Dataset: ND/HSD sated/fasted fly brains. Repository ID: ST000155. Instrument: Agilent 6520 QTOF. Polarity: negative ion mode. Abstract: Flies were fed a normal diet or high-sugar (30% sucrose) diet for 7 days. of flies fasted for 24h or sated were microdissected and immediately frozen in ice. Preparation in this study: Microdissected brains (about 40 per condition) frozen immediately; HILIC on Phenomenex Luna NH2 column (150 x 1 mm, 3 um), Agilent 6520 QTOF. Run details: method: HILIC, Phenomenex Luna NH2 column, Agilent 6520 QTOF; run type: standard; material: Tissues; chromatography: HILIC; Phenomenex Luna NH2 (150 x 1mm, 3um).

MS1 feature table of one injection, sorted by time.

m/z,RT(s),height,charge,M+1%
171.006,1237,1.0e3,-,-
414.867,1237,6.2e2,-,-
372.862,1239,8.5e2,-,-
414.975,1239,6.9e2,-,-
456.829,1239,6.4e2,-,-
96.969,1239,6.2e2,-,-
613.991,1240,9.6e2,-,-
699.956,1240,6.5e2,-,-
330.901,1241,1.4e3,-,-
289.028,1241,9.6e2,-,-
477.981,1241,6.2e2,-,-
336.998,1241,5.9e2,-,-
769.944,1241,5.5e2,-,-
416.263,1241,5.5e2,-,-
620.985,1241,5.4e2,-,-
577.971,1242,1.6e3,-,-
211.001,1242,1.5e3,-,-
764.066,1242,1.5e3,-,-
466.027,1242,9.7e2,-,-
319.045,1242,8.1e2,-,-
654.142,1242,7.9e2,-,-
329.033,1242,7.2e2,-,-
282.085,1242,5.4e2,-,-
390.866,1243,9.1e2,-,-
461.983,1243,8.1e2,-,-
482.001,1243,6.8e2,-,-
579.971,1243,6.4e2,-,-
603.968,1244,1.1e3,1,44
460.025,1244,9.6e2,-,-
827.033,1244,7.8e2,-,-
675.963,1244,7.1e2,-,-
621.979,1245,1.5e3,-,-
1088.169,1245,1.3e3,1,51
365.056,1245,1.1e3,-,-
466.022,1245,1.1e3,-,-
956.980,1245,9.0e2,-,-
765.063,1245,7.2e2,-,-
555.960,1245,5.5e2,-,-
150.042,1246,1.6e3,-,-
282.082,1247,8.8e2,-,-
150.934,1247,7.7e2,-,-
306.988,1247,7.0e2,-,-
655.949,1248,1.5e3,-,-
252.922,1248,1.4e3,-,-
384.965,1248,1.3e3,-,-
597.982,1248,1.3e3,-,-
751.937,1248,1.1e3,-,-
329.029,1248,8.6e2,-,-
956.972,1248,7.4e2,-,-
273.882,1248,6.2e2,-,-
350.857,1249,1.0e3,-,-
390.871,1249,8.9e2,-,-
502.007,1249,7.3e2,-,-
462.955,1249,5.7e2,-,-
133.014,1250,1.2e3,-,-
289.033,1250,1.1e3,-,-
475.840,1250,9.4e2,-,-
123.034,1250,8.1e2,-,-
326.964,1250,8.0e2,-,-
397.865,1251,8.2e2,-,-
208.070,1251,7.3e2,-,-
283.265,1251,6.9e2,-,-
408.879,1251,6.0e2,-,-
214.910,1252,6.6e2,-,-
473.844,1252,6.1e2,-,-
174.059,1252,5.4e2,-,-
398.861,1253,8.1e2,-,-
414.875,1254,9.0e2,-,-
255.233,1256,1.1e3,-,-
194.935,1256,1.0e3,-,-
372.860,1257,1.1e3,-,-
490.799,1257,1.0e3,1,46
116.962,1257,8.6e2,-,-
456.833,1257,6.6e2,-,-
173.077,1257,6.5e2,-,-
186.974,1258,1.1e3,-,-
416.961,1258,1.0e3,-,-
196.904,1260,9.1e2,-,-
475.844,1260,7.9e2,-,-
137.936,1261,6.9e2,-,-
210.922,1262,1.7e3,-,-
366.887,1263,9.5e2,-,-
354.857,1263,7.2e2,-,-
572.915,1263,5.8e2,-,-
494.937,1264,1.4e3,-,-
353.859,1264,7.3e2,-,-
150.938,1265,8.2e2,-,-
272.884,1265,8.1e2,-,-
137.026,1265,6.3e2,-,-
311.901,1266,1.2e3,-,-
186.978,1266,7.3e2,-,-
181.015,1266,5.7e2,-,-
364.889,1267,1.7e3,1,23
490.804,1267,9.2e2,-,-
536.802,1268,5.6e2,-,-
293.891,1269,1.7e3,-,-
173.078,1269,7.3e2,-,-
270.880,1270,1.3e3,-,-
114.927,1270,7.4e2,-,-
270.935,1270,5.6e2,-,-
335.904,1271,1.1e3,-,-
550.769,1271,6.2e2,-,-
983.997,1271,6.0e2,-,-
176.932,1271,5.5e2,-,-
288.909,1272,1.6e3,-,-
338.897,1272,1.0e3,-,-
442.866,1272,7.0e2,-,-
208.067,1272,6.0e2,-,-
257.927,1272,5.9e2,-,-
270.882,1273,1.4e3,-,-
366.884,1274,8.9e2,-,-
325.012,1274,8.2e2,-,-
354.855,1274,7.6e2,-,-
212.913,1274,6.1e2,-,-
785.141,1274,5.6e2,-,-
274.881,1275,1.3e3,-,-
490.800,1275,1.1e3,-,-
456.829,1276,7.9e2,-,-
430.835,1277,1.5e3,-,-
272.880,1277,9.8e2,-,-
473.843,1277,7.5e2,-,-
594.774,1277,6.2e2,-,-
123.035,1277,5.5e2,-,-
412.824,1278,1.8e3,-,-
534.809,1278,1.2e3,1,50
476.838,1278,1.0e3,-,-
335.900,1278,1.0e3,-,-
372.865,1278,1.0e3,-,-
259.023,1278,9.6e2,-,-
395.868,1278,8.5e2,-,-
432.832,1278,7.7e2,-,-
552.817,1278,6.6e2,-,-
171.006,1278,6.6e2,-,-
330.900,1279,1.1e3,-,-
414.869,1279,1.0e3,-,-
390.864,1279,7.8e2,-,-
568.913,1280,1.3e3,-,-
384.967,1280,9.3e2,-,-
314.972,1280,8.1e2,-,-
587.929,1280,7.4e2,-,-
604.937,1280,5.8e2,-,-
440.025,1281,1.5e3,-,-
509.950,1281,1.1e3,-,-
377.993,1281,1.0e3,-,-
252.923,1281,1.0e3,-,-
208.072,1281,6.4e2,-,-
664.902,1282,8.9e2,-,-
670.838,1282,6.6e2,-,-
516.932,1283,1.6e3,1,39
592.861,1283,1.3e3,-,-
333.022,1283,9.3e2,-,-
362.982,1283,6.7e2,-,-
436.908,1284,1.7e3,-,-
363.049,1284,8.9e2,-,-
712.926,1284,8.8e2,1,47
420.945,1284,8.1e2,-,-
138.981,1284,7.8e2,-,-
638.073,1284,7.3e2,-,-
452.940,1284,6.3e2,-,-
416.954,1284,5.5e2,-,-
567.106,1285,1.7e3,-,-
610.873,1285,1.5e3,-,-
573.019,1285,1.3e3,-,-
374.966,1285,1.2e3,-,-
514.885,1285,1.2e3,-,-
510.949,1285,9.9e2,-,-
301.011,1285,8.5e2,-,-
372.986,1285,8.2e2,-,-
494.926,1285,6.6e2,-,-
248.038,1285,6.6e2,-,-
696.958,1285,6.3e2,-,-
78.960,1285,5.5e2,-,-
413.959,1285,5.5e2,-,-
672.881,1285,5.4e2,-,-
616.942,1286,1.3e3,-,-
618.989,1286,1.3e3,-,-
96.970,1286,1.2e3,-,-
505.031,1286,8.0e2,-,-
521.985,1286,7.0e2,-,-
535.939,1286,7.0e2,-,-
285.102,1286,5.4e2,-,-
358.930,1287,1.5e3,-,-
474.918,1287,1.0e3,-,-
542.931,1287,7.8e2,-,-
694.921,1287,7.7e2,-,-
196.903,1287,6.2e2,-,-
576.900,1287,5.5e2,-,-
678.956,1287,5.5e2,-,-
342.971,1288,1.7e3,-,-
550.906,1288,1.6e3,-,-
490.937,1288,1.3e3,-,-
390.953,1288,1.3e3,-,-
248.967,1288,9.7e2,-,-
329.032,1288,7.7e2,-,-
628.882,1288,6.7e2,-,-
353.859,1288,5.9e2,-,-
432.971,1289,1.7e3,-,-
420.952,1289,8.7e2,-,-
490.806,1289,6.3e2,-,-
646.891,1289,5.8e2,-,-
